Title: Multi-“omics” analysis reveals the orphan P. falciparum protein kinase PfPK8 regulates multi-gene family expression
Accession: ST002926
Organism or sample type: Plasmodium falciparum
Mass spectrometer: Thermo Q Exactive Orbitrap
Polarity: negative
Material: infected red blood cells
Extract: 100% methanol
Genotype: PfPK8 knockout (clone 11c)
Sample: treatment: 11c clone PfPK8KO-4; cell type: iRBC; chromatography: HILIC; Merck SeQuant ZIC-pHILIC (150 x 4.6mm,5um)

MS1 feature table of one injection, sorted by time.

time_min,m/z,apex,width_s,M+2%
6.89,227.225,5.3e4,11,-
6.90,112.994,1.5e5,11,-
6.90,164.072,5.7e4,103,-
6.90,250.145,5.0e4,12,-
6.90,150.998,4.7e4,5,-
6.90,255.197,4.7e4,17,-
6.92,87.618,5.0e4,13,-
6.94,885.549,6.9e4,34,-
6.94,394.771,4.8e4,9,-
6.97,808.508,5.3e4,49,-
6.98,834.519,7.2e4,54,-
7.01,112.996,9.8e4,14,-
7.01,227.178,6.9e4,15,-
7.01,88.040,6.0e4,107,-
7.01,255.243,5.6e4,12,-
7.01,95.954,4.9e4,78,-
7.03,217.083,4.9e4,63,-
7.06,865.572,1.5e5,80,-
7.06,859.534,1.1e5,63,-
7.06,112.992,1.1e5,14,-
7.06,785.517,7.9e4,57,-
7.06,103.015,6.4e4,102,-
7.06,833.517,5.7e4,28,-
7.06,87.618,5.3e4,30,-
7.08,761.516,1.0e5,51,-
7.13,255.255,5.2e4,11,-
7.14,112.977,1.9e5,9,-
7.16,784.513,1.8e5,57,-
7.16,674.484,7.6e4,66,-
7.16,860.537,5.2e4,35,-
7.19,392.760,6.6e4,44,-
7.19,193.123,6.5e4,34,-
7.21,112.994,1.7e5,4,-
7.21,227.225,6.6e4,7,-
7.22,393.769,2.0e5,52,-
7.22,393.263,5.8e4,5,-
7.25,103.999,5.5e4,56,-
7.27,760.513,2.2e5,56,-
7.27,144.975,4.8e4,20,-
7.29,112.993,1.3e5,8,-
7.30,528.268,5.6e4,15,-
7.34,93.001,5.1e4,17,-
7.40,701.511,1.1e5,73,-
7.42,116.960,7.8e4,69,-
7.43,255.243,6.7e4,13,-
7.45,112.977,1.9e5,13,-
7.45,227.211,4.9e4,20,-
7.48,248.080,8.7e4,35,-
7.48,112.972,5.6e4,17,-
7.53,108.997,7.0e4,21,-
7.53,135.971,5.0e4,20,-
7.55,265.148,8.1e4,53,-
7.55,126.905,4.9e4,46,-
7.55,280.236,4.7e4,28,-
7.56,97.029,5.7e4,24,-
7.58,112.995,1.7e5,19,-
7.58,227.226,8.3e4,13,-
7.58,269.212,8.1e4,26,-
7.58,255.262,6.9e4,12,-
7.59,277.144,8.7e4,53,-
7.59,136.999,7.5e4,44,-
7.59,435.226,6.4e4,20,-
7.59,150.998,6.0e4,15,-
7.59,107.996,5.1e4,53,-
7.59,271.228,5.0e4,23,-
7.59,124.004,4.7e4,17,-
7.61,871.655,2.5e5,21,-
7.61,158.127,6.6e4,43,-
7.61,887.686,4.9e4,17,-
7.61,114.990,4.9e4,28,-
7.62,112.978,1.9e5,11,-
7.62,861.673,7.2e4,21,-
7.62,901.701,5.6e4,23,-
7.62,339.199,4.7e4,20,-
7.64,367.224,1.1e5,32,-
7.64,135.945,1.1e5,65,-
7.64,289.129,5.0e4,13,-
7.66,213.150,8.8e4,18,-
7.66,185.155,8.3e4,67,-
7.66,182.989,7.6e4,38,-
7.66,726.580,6.7e4,14,-
7.66,193.072,5.1e4,43,-
7.66,238.108,4.8e4,13,-
7.66,285.270,4.8e4,23,-
7.67,171.139,3.1e5,45,-
7.67,847.656,3.1e5,20,-
7.67,845.640,1.5e5,13,-
7.67,311.235,1.4e5,15,-
7.67,297.243,1.2e5,64,-
7.67,211.145,1.1e5,11,-
7.67,819.625,7.5e4,9,-
7.67,97.077,6.2e4,20,-
7.67,207.012,5.8e4,17,-
7.67,199.145,5.0e4,11,-
7.69,791.593,3.8e5,10,27
7.69,872.660,1.4e5,18,-
7.69,310.202,1.3e5,9,-
7.69,221.155,1.1e5,37,-
7.69,315.145,7.8e4,11,-
7.69,243.171,6.1e4,8,-
7.69,461.250,6.0e4,7,-
7.69,127.088,6.0e4,8,-
7.69,281.139,5.9e4,21,-
7.69,339.229,4.8e4,8,-
7.69,283.119,4.8e4,4,-
7.70,112.977,2.3e5,8,-
7.70,616.468,1.9e5,9,-
7.70,311.169,1.6e5,49,-
7.70,475.306,1.3e5,5,-
7.70,239.140,9.9e4,43,-
7.70,243.124,9.0e4,21,-
7.70,100.040,8.3e4,25,-
7.70,502.327,7.9e4,8,-
7.70,153.092,7.8e4,21,-
7.70,110.025,7.5e4,10,-
7.70,227.211,7.1e4,9,-
7.70,329.160,6.8e4,8,-
7.70,255.205,6.1e4,9,-
7.70,197.118,5.3e4,10,-
7.70,701.564,5.2e4,5,-
7.70,297.153,4.8e4,19,-
7.70,277.132,4.8e4,7,-
7.70,269.103,4.7e4,12,-
7.72,735.530,3.4e5,8,-
7.72,777.575,1.9e5,10,-
7.72,152.018,1.8e5,79,-
7.72,421.211,1.7e5,4,-
7.72,448.229,1.6e5,4,-
7.72,747.569,1.2e5,9,-
7.72,149.061,9.2e4,8,-
7.72,141.092,9.0e4,12,-
7.72,327.253,8.6e4,6,-
7.72,200.174,8.6e4,37,-
7.72,239.092,7.3e4,10,-
7.72,130.931,7.0e4,15,-
7.72,199.134,6.4e4,10,-
7.72,205.867,6.2e4,20,-
7.72,285.134,6.0e4,13,-
7.72,299.113,5.3e4,3,-
7.74,91.022,4.6e5,10,-
7.74,749.545,3.4e5,9,14
7.74,761.545,2.8e5,9,-
7.74,127.051,2.5e5,10,-
7.74,257.139,2.1e5,8,-
7.74,197.082,1.5e5,8,-
7.74,312.229,1.5e5,5,-
7.74,183.103,1.4e5,11,-
7.74,155.108,1.3e5,9,-
7.74,163.123,1.3e5,5,-
7.74,255.124,1.2e5,13,-
7.74,860.608,9.9e4,7,-
7.74,213.186,9.8e4,22,-
7.74,273.134,9.5e4,11,-
7.74,120.067,8.0e4,29,-
7.74,223.145,6.9e4,8,-
7.74,201.150,6.7e4,6,-
7.74,299.150,6.3e4,10,-
7.74,215.056,5.9e4,8,-
7.74,153.056,5.2e4,6,-
7.75,187.134,2.2e5,7,-
7.75,169.087,1.8e5,8,-
7.75,568.363,1.7e5,5,-
7.75,156.116,1.7e5,4,-
7.75,299.222,1.6e5,5,-
7.75,167.071,1.5e5,10,-
7.75,155.071,1.4e5,26,-
7.75,271.119,1.4e5,16,-
7.75,225.113,1.3e5,8,-
7.75,113.072,1.2e5,4,-
7.75,140.072,9.4e4,7,-
7.75,501.329,9.0e4,5,-
7.75,211.098,9.0e4,12,-
7.75,101.024,8.1e4,8,-
7.75,139.076,7.8e4,10,-
7.77,173.082,4.6e5,10,-
7.77,176.021,4.2e5,5,-
7.77,584.357,4.2e5,6,-
7.77,522.284,4.1e5,5,-
7.77,187.098,3.8e5,8,-
7.77,245.103,3.7e5,5,-
7.77,131.071,3.5e5,5,-
7.77,213.077,3.5e5,5,-
7.77,241.108,3.1e5,8,-
7.77,540.331,3.1e5,6,-
7.77,227.093,2.9e5,6,-
7.77,482.330,2.7e5,5,-
7.77,143.083,2.6e5,85,-
7.77,169.051,2.6e5,5,-
7.77,149.108,2.5e5,5,-
7.77,217.108,2.4e5,6,-
7.77,173.118,2.3e5,10,-
7.77,227.129,2.3e5,8,-
7.77,426.298,2.1e5,4,-
7.77,500.278,2.1e5,5,-
7.77,185.119,1.9e5,9,-
7.77,114.056,1.7e5,267,-
7.77,450.261,1.7e5,5,-
7.77,135.045,1.5e5,5,-
7.77,619.288,1.5e5,4,-
7.77,313.238,1.3e5,5,-
7.77,436.283,1.3e5,5,-
7.77,185.112,1.3e5,271,-
7.77,231.124,1.2e5,7,-
7.77,595.288,1.0e5,5,-
7.77,241.145,8.6e4,5,-
7.77,544.267,5.3e4,6,-
7.78,159.103,4.5e5,5,-
7.78,271.167,4.2e5,5,-
7.78,313.119,4.2e5,5,-
7.78,180.016,4.2e5,4,-
7.78,187.061,3.9e5,5,-
7.78,723.504,3.7e5,5,-
7.78,199.061,3.7e5,5,-
7.78,231.135,3.6e5,5,-
7.78,468.245,3.5e5,5,-
7.78,285.207,3.4e5,5,-
7.78,413.240,3.4e5,5,-
7.78,142.100,3.3e5,5,-
7.78,99.045,3.1e5,7,-
7.78,693.491,3.1e5,3,-
7.78,155.035,3.0e5,5,-
7.78,152.072,2.8e5,5,-
7.78,355.224,2.8e5,5,-
7.78,431.252,2.8e5,5,-
7.78,965.663,2.7e5,5,-
7.78,903.665,2.7e5,5,-
7.78,113.061,2.7e5,6,-
7.78,173.045,2.7e5,6,-
7.78,186.114,2.7e5,5,-
7.78,1031.554,2.6e5,4,-
7.78,135.092,2.6e5,4,-
7.78,213.114,2.6e5,5,-
7.78,141.056,2.5e5,4,-
7.78,451.830,2.5e5,3,-
7.78,313.213,2.5e5,5,-
7.78,113.024,2.2e5,5,-
7.78,97.066,2.2e5,4,-
7.78,513.831,2.2e5,4,-
7.78,526.314,2.1e5,5,-
7.78,356.049,2.1e5,3,-
7.78,246.134,2.1e5,4,-
7.78,341.208,2.0e5,5,-
7.78,261.646,2.0e5,5,-
7.78,542.346,2.0e5,5,-
7.78,272.161,2.0e5,4,-
7.78,464.313,2.0e5,7,-
7.78,580.326,1.9e5,5,-
7.78,243.087,1.9e5,6,-
7.78,456.307,1.8e5,4,-
7.78,203.092,1.8e5,4,-
7.78,241.072,1.8e5,5,-
7.78,125.061,1.8e5,5,-
7.78,286.177,1.8e5,4,-
7.78,245.151,1.7e5,6,-
7.78,812.971,1.6e5,6,-
7.78,132.049,1.6e5,4,-
7.78,230.139,1.5e5,4,-
7.78,377.183,1.5e5,5,-
7.78,257.103,1.5e5,6,-
7.78,255.135,1.5e5,5,-
7.78,208.061,1.5e5,5,-
7.78,183.066,1.5e5,4,-
7.78,466.294,1.5e5,4,-
7.78,215.139,1.5e5,5,-
7.78,238.072,1.5e5,4,-
7.78,259.118,1.4e5,11,-
7.78,281.152,1.4e5,4,-
7.78,409.236,8.8e4,5,-
7.78,524.860,8.4e4,6,-
7.78,260.129,8.1e4,4,-
7.78,151.040,7.8e4,7,-
7.78,185.129,7.8e4,5,-
7.78,273.098,7.7e4,8,-
7.78,453.308,7.1e4,5,-
7.78,185.046,7.1e4,9,-
7.78,315.181,6.5e4,8,-
7.80,213.012,4.7e5,5,-
7.80,514.673,4.3e5,6,-
7.80,251.104,3.8e5,6,-
7.80,440.251,3.3e5,6,-
7.80,228.124,3.3e5,5,-
7.80,224.166,3.3e5,5,-
7.80,469.247,3.3e5,6,-
7.80,407.280,3.2e5,5,-
7.80,270.182,3.2e5,5,-
7.80,137.036,3.0e5,5,-
7.80,170.082,2.8e5,5,-
7.80,257.176,2.8e5,5,-
7.80,145.087,2.7e5,7,-
7.80,133.087,2.7e5,5,-
7.80,709.487,2.5e5,5,-
7.80,366.214,2.4e5,5,-
7.80,126.056,2.4e5,5,-
7.80,455.323,2.3e5,7,-
7.80,411.274,2.2e5,5,-
7.80,229.108,2.0e5,6,-
7.80,258.146,2.0e5,5,-
7.80,564.315,1.8e5,5,-
7.80,595.419,1.8e5,5,-
7.80,369.188,1.8e5,5,-
7.80,465.309,1.8e5,7,-
7.80,271.191,1.7e5,5,-
7.80,486.753,1.6e5,6,-
7.80,316.167,1.5e5,5,-
7.80,823.567,1.5e5,4,-
7.80,231.087,1.5e5,5,-
7.80,158.082,1.4e5,5,-
7.80,469.307,1.4e5,5,-
7.80,103.040,1.4e5,5,-
7.80,428.184,1.3e5,4,-
7.80,147.066,1.3e5,5,-
7.80,408.225,1.2e5,5,-
7.80,471.318,9.6e4,5,-
7.80,340.224,9.1e4,6,-
7.80,356.219,7.0e4,19,-
7.80,175.061,6.8e4,5,-
7.81,501.665,3.8e5,6,-
7.81,468.306,2.3e5,5,-
7.81,115.040,1.8e5,32,-
7.81,468.741,1.6e5,5,-
7.81,261.136,1.5e5,5,-
7.81,688.331,1.5e5,6,-
7.81,438.236,1.4e5,5,-
7.81,325.184,1.4e5,50,-
7.81,755.497,1.3e5,5,-
7.81,654.414,1.3e5,6,-
7.81,227.103,1.2e5,4,-
7.81,472.738,1.0e5,5,-
7.81,191.083,1.0e5,6,-
7.81,125.036,9.5e4,5,-
7.81,516.181,9.2e4,4,-
7.81,485.745,8.9e4,5,-
7.81,295.141,8.4e4,6,-
7.81,470.224,8.1e4,4,-
7.81,344.537,7.7e4,6,-
7.81,267.614,5.0e4,8,-
7.83,454.316,3.4e5,9,-
7.83,456.238,1.9e5,6,-
7.83,563.312,1.1e5,6,-
7.83,660.279,1.1e5,6,-
7.83,915.502,9.3e4,6,-
7.83,813.472,9.0e4,6,-
7.83,941.516,7.8e4,6,-
7.83,256.166,7.0e4,6,-
7.84,426.286,1.8e5,22,-
7.84,288.156,9.4e4,28,-
7.84,458.251,7.0e4,3,-
7.84,164.072,6.4e4,64,-
7.84,487.650,5.5e4,4,-
7.84,1133.774,5.0e4,5,-
7.86,1030.353,5.4e4,5,-
7.92,297.066,8.8e4,11,-
7.92,835.532,4.9e4,16,-
7.94,112.995,1.2e5,14,-
7.94,120.067,5.0e4,47,-
7.95,112.977,1.2e5,15,-
7.95,794.555,7.7e4,38,-
7.95,846.585,6.0e4,38,-
7.95,861.550,4.9e4,58,-
7.97,267.146,3.5e5,40,-
7.97,309.129,1.4e5,31,-
7.97,673.481,1.0e5,56,-
7.97,730.538,8.2e4,53,-
7.97,718.532,6.0e4,64,-
7.97,766.537,5.0e4,37,-
7.97,669.456,4.9e4,23,-
7.99,277.119,9.1e4,34,-
7.99,850.614,5.0e4,33,-
8.02,742.545,1.7e5,54,-
8.02,218.123,9.2e4,42,-
8.02,702.513,5.8e4,46,-
8.05,112.975,6.3e4,5,-
8.13,401.183,1.5e5,35,-
8.13,200.088,7.3e4,24,-
8.13,535.288,6.8e4,36,-
8.15,164.035,3.1e5,57,-
8.15,132.012,9.4e4,34,-
8.18,112.994,1.5e5,28,-
8.18,264.117,1.0e5,27,-
8.18,278.114,5.0e4,32,-
8.20,195.033,7.3e4,35,-
8.22,168.067,2.9e5,11,-
8.22,217.083,9.2e4,75,-
8.22,268.150,5.1e4,29,-
8.23,665.326,6.8e4,25,-
8.27,249.055,1.9e5,38,-
8.27,116.960,1.2e5,71,-
8.27,312.266,7.2e4,56,-
8.28,260.104,1.5e5,34,-
8.30,112.978,1.2e5,18,-
8.30,529.241,1.0e5,27,-
8.31,169.098,1.8e5,92,-
8.31,714.468,8.6e4,14,-
8.34,400.253,4.7e4,47,-
8.36,473.311,4.9e4,46,-
8.38,144.067,1.8e5,71,-
8.38,112.976,9.7e4,4,-
8.38,597.386,8.9e4,45,-
8.40,144.975,7.8e4,69,-
8.41,382.173,2.7e5,75,-
